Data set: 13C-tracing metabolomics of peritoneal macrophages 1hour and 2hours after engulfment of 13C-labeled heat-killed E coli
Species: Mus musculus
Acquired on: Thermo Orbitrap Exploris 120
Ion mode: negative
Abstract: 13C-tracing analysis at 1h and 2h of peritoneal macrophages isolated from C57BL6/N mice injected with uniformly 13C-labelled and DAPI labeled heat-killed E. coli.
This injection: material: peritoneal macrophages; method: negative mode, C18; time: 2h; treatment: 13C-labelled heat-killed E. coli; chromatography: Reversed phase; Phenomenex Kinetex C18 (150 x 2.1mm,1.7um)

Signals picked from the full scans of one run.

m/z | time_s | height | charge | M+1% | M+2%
112.986 | 1 | 3.1e5 | - | - | -
117.929 | 1 | 2.1e5 | - | - | -
68.014 | 1 | 1.4e5 | - | - | -
126.965 | 2 | 5.1e5 | - | - | -
103.040 | 2 | 2.9e5 | - | - | -
187.010 | 3 | 8.4e4 | - | - | -
162.893 | 3 | 2.7e5 | - | - | -
117.929 | 3 | 2.3e5 | - | - | -
201.026 | 3 | 9.7e4 | - | - | -
121.030 | 3 | 6.4e4 | - | - | -
217.003 | 4 | 4.4e5 | - | - | -
84.991 | 4 | 6.8e4 | - | - | -
98.025 | 4 | 9.5e4 | - | - | -
112.986 | 4 | 3.3e5 | - | - | -
160.893 | 4 | 1.8e5 | - | - | -
159.894 | 4 | 1.6e5 | - | - | -
115.040 | 4 | 9.7e4 | - | - | -
101.024 | 5 | 1.6e5 | - | - | -
112.986 | 5 | 3.2e5 | - | - | -
114.934 | 5 | 1.0e5 | - | - | -
187.010 | 6 | 8.7e4 | - | - | -
217.003 | 6 | 4.4e5 | - | - | -
201.026 | 6 | 1.0e5 | - | - | -
112.986 | 6 | 3.2e5 | - | - | -
162.893 | 7 | 2.6e5 | - | - | -
126.965 | 7 | 4.9e5 | - | - | -
158.893 | 7 | 1.0e5 | - | - | -
80.917 | 7 | 3.7e5 | - | - | -
101.024 | 7 | 1.6e5 | - | - | -
78.919 | 8 | 3.5e5 | - | - | -
159.894 | 8 | 1.7e5 | - | - | -
116.972 | 8 | 9.5e4 | - | - | -
101.024 | 9 | 1.7e5 | - | - | -
161.894 | 9 | 1.1e5 | - | - | -
187.010 | 9 | 8.3e4 | - | - | -
68.014 | 9 | 1.1e5 | - | - | -
98.025 | 9 | 8.6e4 | - | - | -
126.965 | 10 | 4.9e5 | - | - | -
117.929 | 10 | 2.2e5 | - | - | -
162.893 | 10 | 2.6e5 | - | - | -
161.894 | 10 | 1.1e5 | - | - | -
93.021 | 10 | 9.3e4 | - | - | -
126.965 | 11 | 5.0e5 | - | - | -
115.040 | 11 | 9.3e4 | - | - | -
74.025 | 11 | 6.9e4 | - | - | -
80.917 | 11 | 3.6e5 | - | - | -
78.919 | 11 | 3.5e5 | - | - | -
112.986 | 11 | 3.3e5 | - | - | -
120.032 | 11 | 2.3e5 | - | - | -
83.025 | 11 | 2.5e5 | - | - | -
98.025 | 11 | 9.6e4 | - | - | -
158.893 | 11 | 9.8e4 | - | - | -
141.017 | 12 | 5.6e5 | - | - | -
187.010 | 12 | 8.5e4 | - | - | -
159.894 | 13 | 1.6e5 | - | - | -
162.893 | 13 | 2.4e5 | - | - | -
101.024 | 13 | 1.6e5 | - | - | -
126.965 | 13 | 4.9e5 | - | - | -
112.986 | 13 | 3.3e5 | - | - | -
103.040 | 13 | 2.8e5 | - | - | -
127.001 | 14 | 3.8e5 | - | - | -
136.892 | 14 | 1.3e5 | - | - | -
84.991 | 14 | 6.2e4 | - | - | -
80.917 | 14 | 3.9e5 | - | - | -
83.025 | 15 | 2.2e5 | - | - | -
120.032 | 15 | 2.4e5 | - | - | -
101.024 | 15 | 1.5e5 | - | - | -
68.014 | 15 | 1.0e5 | - | - | -
141.017 | 16 | 5.2e5 | - | - | -
83.025 | 16 | 2.3e5 | - | - | -
160.893 | 16 | 1.6e5 | - | - | -
68.014 | 16 | 1.3e5 | - | - | -
93.021 | 16 | 9.7e4 | - | - | -
114.934 | 16 | 9.4e4 | - | - | -
162.893 | 17 | 2.2e5 | - | - | -
117.929 | 17 | 2.2e5 | - | - | -
103.040 | 17 | 2.8e5 | - | - | -
98.025 | 17 | 8.4e4 | - | - | -
101.024 | 18 | 1.6e5 | - | - | -
126.965 | 18 | 4.9e5 | - | - | -
141.017 | 18 | 5.2e5 | - | - | -
83.025 | 18 | 2.4e5 | - | - | -
162.893 | 18 | 2.4e5 | - | - | -
158.893 | 18 | 8.5e4 | - | - | -
84.991 | 18 | 6.3e4 | - | - | -
121.030 | 19 | 6.2e4 | - | - | -
126.965 | 19 | 4.9e5 | - | - | -
141.017 | 19 | 5.6e5 | - | - | -
127.001 | 19 | 3.9e5 | - | - | -
103.040 | 19 | 3.1e5 | - | - | -
143.916 | 19 | 2.3e5 | - | - | -
112.986 | 20 | 3.0e5 | - | - | -
136.892 | 21 | 1.3e5 | - | - | -
126.965 | 21 | 5.0e5 | - | - | -
80.917 | 21 | 3.5e5 | - | - | -
112.986 | 21 | 3.1e5 | - | - | -
83.025 | 21 | 2.5e5 | - | - | -
78.919 | 21 | 3.4e5 | - | - | -
162.893 | 21 | 2.3e5 | - | - | -
103.040 | 21 | 2.7e5 | - | - | -
94.981 | 21 | 6.9e4 | - | - | -
141.017 | 22 | 5.2e5 | - | - | -
114.934 | 22 | 1.0e5 | - | - | -
80.917 | 23 | 3.7e5 | - | - | -
162.893 | 23 | 2.4e5 | - | - | -
83.025 | 24 | 2.6e5 | - | - | -
885.550 | 24 | 6.3e4 | 1 | 54 | 20
66.010 | 24 | 8.3e4 | - | - | -
161.894 | 25 | 9.6e4 | - | - | -
115.040 | 25 | 9.5e4 | 1 | 8 | -
158.893 | 25 | 9.2e4 | - | - | -
121.030 | 25 | 6.1e4 | - | - | -
126.965 | 25 | 5.0e5 | - | - | -
83.025 | 25 | 2.7e5 | - | - | -
98.025 | 25 | 1.1e5 | - | - | -
93.021 | 25 | 1.1e5 | - | - | -
134.895 | 26 | 3.2e5 | - | - | -
141.017 | 26 | 5.4e5 | - | - | -
83.025 | 26 | 2.2e5 | - | - | -
101.024 | 27 | 1.6e5 | - | - | -
126.965 | 27 | 4.7e5 | - | - | -
141.017 | 28 | 5.0e5 | - | - | -
83.025 | 28 | 2.4e5 | - | - | -
121.030 | 29 | 6.5e4 | - | - | -
177.968 | 29 | 1.8e5 | 1 | 5 | -
112.986 | 30 | 3.5e5 | - | - | -
147.959 | 30 | 6.9e4 | - | - | -
126.965 | 30 | 5.1e5 | - | - | -
318.512 | 30 | 2.4e5 | 2 | 21 | -
579.027 | 30 | 7.5e4 | - | - | -
194.906 | 30 | 4.4e5 | - | - | -
117.929 | 30 | 2.5e5 | - | - | -
159.894 | 30 | 1.6e5 | - | - | -
289.068 | 30 | 9.4e4 | - | - | -
216.854 | 31 | 4.1e5 | - | - | -
143.916 | 31 | 4.1e5 | - | - | -
368.999 | 31 | 2.2e5 | 1 | 9 | -
360.971 | 31 | 1.3e5 | - | - | -
217.854 | 31 | 9.6e4 | - | - | -
340.796 | 31 | 9.5e4 | 1 | 14 | 44
337.797 | 31 | 7.9e4 | - | - | -
183.996 | 31 | 6.8e4 | - | - | -
80.917 | 31 | 4.1e5 | - | - | -
351.997 | 31 | 3.9e5 | - | - | -
98.956 | 31 | 1.4e5 | - | - | -
353.995 | 31 | 1.3e5 | 1 | 14 | 35
89.024 | 31 | 1.1e5 | - | - | -
164.896 | 31 | 9.8e4 | - | - | -
158.893 | 31 | 8.9e4 | - | - | -
686.999 | 31 | 8.7e4 | - | - | -
74.025 | 31 | 8.5e4 | - | - | -
369.982 | 31 | 7.3e4 | - | - | -
342.998 | 31 | 6.6e4 | - | - | -
350.996 | 31 | 5.7e5 | - | - | -
282.953 | 31 | 5.4e5 | - | - | -
444.971 | 31 | 4.8e5 | - | - | -
275.017 | 31 | 4.8e5 | 1 | 8 | -
368.985 | 31 | 4.2e5 | 1 | 10 | 54
78.919 | 31 | 3.9e5 | - | - | -
194.927 | 31 | 3.2e5 | - | - | -
629.135 | 31 | 2.7e5 | 1 | 21 | -
196.885 | 31 | 2.6e5 | - | - | -
173.996 | 31 | 2.4e5 | - | - | -
695.014 | 31 | 2.4e5 | 1 | 41 | 76
179.883 | 31 | 1.7e5 | - | - | -
195.860 | 31 | 1.2e5 | - | - | -
532.996 | 31 | 1.1e5 | - | - | -
402.995 | 31 | 1.0e5 | - | - | -
306.961 | 31 | 8.0e4 | - | - | -
466.952 | 31 | 7.8e4 | - | - | -
462.944 | 31 | 7.7e4 | - | - | -
389.051 | 31 | 7.4e4 | - | - | -
436.956 | 31 | 6.8e4 | - | - | -
446.928 | 31 | 6.7e4 | 1 | 29 | -
210.029 | 31 | 6.3e4 | - | - | -
141.017 | 31 | 5.0e5 | - | - | -
565.048 | 31 | 4.7e5 | 1 | 18 | 6
302.534 | 31 | 3.9e5 | 1 | 6 | -
273.966 | 31 | 3.1e5 | - | - | -
120.032 | 31 | 3.1e5 | - | - | -
329.030 | 31 | 2.6e5 | 1 | 15 | -
215.937 | 31 | 2.2e5 | - | - | -
446.966 | 31 | 2.0e5 | - | - | -
160.893 | 31 | 1.8e5 | - | - | -
152.986 | 31 | 1.8e5 | - | - | -
298.930 | 31 | 1.6e5 | - | - | -
613.140 | 31 | 1.4e5 | 1 | 18 | -
206.968 | 31 | 1.2e5 | - | - | -
261.073 | 31 | 7.2e4 | - | - | -
100.934 | 31 | 7.0e4 | - | - | -
535.037 | 31 | 6.0e4 | - | - | -
628.056 | 31 | 5.9e4 | - | - | -
67.342 | 31 | 5.8e4 | - | - | -
232.940 | 32 | 1.3e5 | - | - | -
604.070 | 32 | 1.1e5 | - | - | -
588.075 | 32 | 9.1e4 | - | - | -
303.035 | 32 | 6.8e4 | 2 | 37 | -
366.985 | 32 | 6.6e4 | - | - | -
144.916 | 32 | 6.0e4 | - | - | -
89.024 | 32 | 1.4e5 | - | - | -
215.067 | 32 | 7.5e4 | - | - | -
217.003 | 32 | 5.4e5 | - | - | -
426.022 | 32 | 3.4e5 | - | - | -
356.991 | 32 | 2.6e5 | - | - | -
560.081 | 32 | 1.2e5 | - | - | -
607.033 | 32 | 1.0e5 | - | - | -
327.010 | 32 | 9.6e4 | - | - | -
580.046 | 32 | 7.5e4 | - | - | -
341.026 | 32 | 6.6e4 | - | - | -
315.041 | 32 | 5.8e4 | - | - | -
328.937 | 33 | 4.9e5 | - | - | -
289.033 | 33 | 3.0e5 | - | - | -
117.019 | 33 | 2.9e5 | - | - | -
269.916 | 33 | 1.7e5 | - | - | -
519.052 | 33 | 1.6e5 | - | - | -
313.531 | 33 | 1.6e5 | - | - | -
266.958 | 33 | 1.3e5 | - | - | -
286.927 | 33 | 1.0e5 | - | - | -
489.042 | 33 | 1.0e5 | - | - | -
285.911 | 33 | 9.3e4 | - | - | -
199.001 | 33 | 8.3e4 | - | - | -
628.070 | 33 | 6.6e4 | - | - | -
266.922 | 33 | 6.0e4 | - | - | -
429.021 | 33 | 1.8e5 | - | - | -
354.984 | 33 | 1.7e5 | - | - | -
326.979 | 33 | 1.0e5 | - | - | -
399.010 | 33 | 9.4e4 | - | - | -
300.049 | 33 | 8.3e4 | - | - | -
590.091 | 33 | 8.0e4 | - | - | -
180.900 | 33 | 7.3e4 | - | - | -
178.973 | 33 | 5.9e4 | - | - | -
444.980 | 33 | 2.2e5 | - | - | -
422.954 | 33 | 1.8e5 | - | - | -
378.981 | 33 | 9.5e4 | - | - | -
446.975 | 33 | 8.4e4 | - | - | -
445.053 | 33 | 4.5e5 | 1 | 11 | -
422.061 | 33 | 3.8e5 | - | - | -
292.924 | 33 | 3.7e5 | - | - | -
422.071 | 33 | 3.5e5 | 1 | 13 | -
266.968 | 33 | 3.1e5 | - | - | -
216.928 | 33 | 2.6e5 | - | - | -
326.989 | 33 | 2.4e5 | - | - | -
251.989 | 33 | 2.1e5 | - | - | -
314.905 | 33 | 2.0e5 | - | - | -
150.890 | 33 | 2.0e5 | - | - | -
345.023 | 33 | 1.9e5 | - | - | -
217.083 | 33 | 1.8e5 | - | - | -
333.059 | 33 | 1.4e5 | - | - | -
412.882 | 33 | 1.2e5 | - | - | -
203.067 | 33 | 1.2e5 | - | - | -
274.105 | 33 | 1.1e5 | - | - | -
260.089 | 33 | 9.9e4 | - | - | -
164.839 | 33 | 9.4e4 | - | - | -
272.992 | 33 | 9.2e4 | - | - | -
584.124 | 33 | 8.7e4 | - | - | -
253.050 | 33 | 8.4e4 | - | - | -
319.566 | 33 | 8.2e4 | - | - | -
521.996 | 33 | 6.8e4 | - | - | -
197.895 | 34 | 3.0e5 | - | - | -
244.023 | 34 | 2.9e5 | - | - | -
102.056 | 34 | 2.5e5 | - | - | -
230.007 | 34 | 2.4e5 | - | - | -
171.006 | 34 | 2.4e5 | - | - | -
640.140 | 34 | 2.3e5 | - | - | -
420.021 | 34 | 1.9e5 | - | - | -
178.884 | 34 | 1.8e5 | - | - | -
510.087 | 34 | 1.6e5 | - | - | -
170.833 | 34 | 1.5e5 | - | - | -
266.005 | 34 | 1.5e5 | - | - | -
198.918 | 34 | 1.4e5 | - | - | -
282.963 | 34 | 1.4e5 | - | - | -
98.974 | 34 | 1.3e5 | - | - | -
239.034 | 34 | 1.1e5 | - | - | -
425.081 | 34 | 1.0e5 | - | - | -
171.041 | 34 | 1.0e5 | - | - | -
110.985 | 34 | 1.0e5 | - | - | -
158.925 | 34 | 9.0e4 | - | - | -
189.989 | 34 | 7.9e4 | - | - | -
165.837 | 34 | 5.4e5 | - | - | -
291.083 | 34 | 5.3e5 | - | - | -
163.840 | 34 | 4.8e5 | - | - | -
164.840 | 34 | 4.7e5 | - | - | -
142.999 | 34 | 4.1e5 | - | - | -
92.928 | 34 | 3.8e5 | - | - | -
71.014 | 34 | 3.7e5 | - | - | -
237.989 | 34 | 3.6e5 | - | - | -
185.013 | 34 | 3.3e5 | - | - | -
105.019 | 34 | 3.1e5 | - | - | -
94.925 | 34 | 2.6e5 | - | - | -
165.040 | 34 | 2.6e5 | - | - | -
154.869 | 34 | 2.2e5 | - | - | -
420.996 | 34 | 2.1e5 | - | - | -
157.863 | 34 | 2.0e5 | - | - | -
147.030 | 34 | 1.9e5 | - | - | -
85.029 | 34 | 1.8e5 | - | - | -
188.866 | 34 | 1.6e5 | - | - | -
172.830 | 34 | 1.6e5 | - | - | -
342.060 | 34 | 1.6e5 | - | - | -
111.009 | 34 | 1.5e5 | - | - | -
494.092 | 34 | 1.5e5 | - | - | -
212.999 | 34 | 1.5e5 | - | - | -
98.967 | 34 | 1.4e5 | - | - | -
225.062 | 34 | 1.3e5 | - | - | -
156.925 | 34 | 1.3e5 | - | - | -
166.835 | 34 | 1.3e5 | - | - | -
219.062 | 34 | 1.2e5 | - | - | -
267.072 | 34 | 1.2e5 | - | - | -
168.836 | 34 | 1.1e5 | - | - | -
114.020 | 34 | 1.1e5 | - | - | -
493.027 | 34 | 1.1e5 | - | - | -
116.035 | 34 | 1.1e5 | - | - | -
72.993 | 34 | 1.1e5 | - | - | -
193.035 | 34 | 1.1e5 | - | - | -
144.870 | 34 | 1.1e5 | - | - | -
236.078 | 34 | 1.1e5 | - | - | -
207.015 | 34 | 1.1e5 | - | - | -
337.078 | 34 | 1.0e5 | - | - | -
131.035 | 34 | 1.0e5 | - | - | -
259.971 | 34 | 9.0e4 | - | - | -
186.887 | 34 | 8.1e4 | - | - | -
80.975 | 34 | 7.9e4 | - | - | -
223.927 | 34 | 7.2e4 | - | - | -
406.076 | 34 | 6.7e4 | - | - | -
261.985 | 34 | 6.6e4 | - | - | -
357.948 | 34 | 6.2e4 | - | - | -
162.842 | 34 | 5.2e5 | - | - | -
137.892 | 34 | 5.2e5 | - | - | -
78.919 | 34 | 4.6e5 | - | - | -
218.035 | 34 | 4.4e5 | - | - | -
154.928 | 34 | 3.3e5 | - | - | -
210.983 | 34 | 3.1e5 | - | - | -
244.988 | 34 | 2.6e5 | - | - | -
129.019 | 34 | 2.6e5 | - | - | -
113.024 | 34 | 2.4e5 | - | - | -
351.057 | 34 | 2.3e5 | - | - | -
252.881 | 34 | 2.1e5 | - | - | -
164.836 | 34 | 2.1e5 | - | - | -
460.027 | 34 | 2.0e5 | - | - | -
280.036 | 34 | 1.9e5 | - | - | -
167.834 | 34 | 1.7e5 | - | - | -
174.017 | 34 | 1.7e5 | - | - | -
99.009 | 34 | 1.6e5 | - | - | -
341.999 | 34 | 1.6e5 | - | - | -
180.860 | 34 | 1.3e5 | - | - | -
111.020 | 34 | 1.3e5 | - | - | -
220.033 | 34 | 1.3e5 | - | - | -
124.991 | 34 | 1.2e5 | - | - | -
348.037 | 34 | 1.2e5 | - | - | -
138.890 | 34 | 1.2e5 | - | - | -
206.870 | 34 | 1.2e5 | - | - | -
204.004 | 34 | 1.2e5 | - | - | -
225.841 | 34 | 1.0e5 | - | - | -
177.860 | 34 | 1.0e5 | - | - | -
73.029 | 34 | 1.0e5 | - | - | -
211.929 | 34 | 1.0e5 | - | - | -
152.002 | 34 | 9.6e4 | - | - | -
175.989 | 34 | 9.5e4 | - | - | -
127.004 | 34 | 9.4e4 | - | - | -
179.860 | 34 | 8.3e4 | - | - | -
258.039 | 34 | 8.2e4 | - | - | -
219.978 | 34 | 7.7e4 | - | - | -
254.951 | 34 | 7.2e4 | - | - | -
377.086 | 34 | 7.1e4 | - | - | -
259.018 | 34 | 6.2e4 | - | - | -
427.026 | 34 | 5.8e4 | - | - | -
287.052 | 34 | 5.4e5 | - | - | -
242.080 | 34 | 2.6e5 | - | - | -
156.866 | 34 | 2.2e5 | - | - | -
446.965 | 34 | 1.9e5 | - | - | -
382.550 | 34 | 1.8e5 | - | - | -
159.965 | 34 | 1.6e5 | - | - | -
350.109 | 34 | 1.2e5 | - | - | -
256.949 | 34 | 1.2e5 | - | - | -
404.044 | 34 | 1.1e5 | - | - | -
146.867 | 34 | 1.0e5 | - | - | -
256.940 | 34 | 1.0e5 | - | - | -
210.931 | 34 | 1.0e5 | - | - | -
366.104 | 34 | 9.6e4 | - | - | -
231.099 | 34 | 9.3e4 | - | - | -
178.859 | 34 | 7.9e4 | - | - | -
292.916 | 34 | 7.9e4 | - | - | -
189.864 | 34 | 7.4e4 | - | - | -
404.999 | 34 | 5.8e4 | - | - | -
328.059 | 35 | 4.4e5 | - | - | -
307.074 | 35 | 2.9e5 | - | - | -
272.089 | 35 | 2.0e5 | - | - | -
189.004 | 35 | 1.9e5 | - | - | -
426.036 | 35 | 1.9e5 | - | - | -
228.064 | 35 | 1.8e5 | - | - | -
93.021 | 35 | 1.6e5 | - | - | -
338.067 | 35 | 1.4e5 | - | - | -
654.123 | 35 | 1.4e5 | - | - | -
245.114 | 35 | 1.3e5 | - | - | -
147.959 | 35 | 1.2e5 | - | - | -
192.959 | 35 | 8.4e4 | - | - | -
304.061 | 35 | 7.8e4 | - | - | -
129.039 | 35 | 6.7e4 | - | - | -
76.519 | 35 | 6.3e4 | - | - | -
365.036 | 35 | 5.8e4 | - | - | -
274.141 | 35 | 3.6e5 | 1 | 13 | -
